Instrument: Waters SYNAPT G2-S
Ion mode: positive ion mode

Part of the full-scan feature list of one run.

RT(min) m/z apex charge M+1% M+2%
9.57 479.428 4.7e2 - - -
9.58 614.484 6.1e2 - - -
9.58 1032.771 5.6e2 - - -
9.58 925.274 5.5e2 - - -
9.60 638.388 5.9e2 - - -
9.60 748.574 5.7e2 - - -
9.60 195.123 5.5e2 - - -
9.62 666.640 4.3e2 - - -
9.63 933.795 5.7e2 - - -
9.63 482.405 5.0e2 - - -
9.63 751.616 4.3e2 - - -
9.65 984.789 5.9e2 - - -
9.67 719.484 5.9e2 - - -
9.67 839.665 5.6e2 - - -
9.67 1038.807 5.2e2 - - -
9.69 838.636 5.9e2 - - -
9.69 768.547 5.8e2 - - -
9.69 1032.813 5.0e2 - - -
9.70 583.406 5.7e2 - - -
9.70 1046.797 4.8e2 - - -
9.72 745.460 5.5e2 - - -
9.75 483.367 5.8e2 - - -
9.75 760.525 4.8e2 - - -
9.77 489.413 3.7e2 - - -
9.79 710.592 5.7e2 - - -
9.79 817.605 4.2e2 - - -
9.83 729.559 6.0e2 - - -
9.83 972.755 5.6e2 - - -
9.83 517.442 5.3e2 - - -
9.87 720.553 4.2e2 - - -
9.89 689.528 4.5e2 - - -
9.90 512.379 5.4e2 - - -
9.92 503.409 4.2e2 - - -
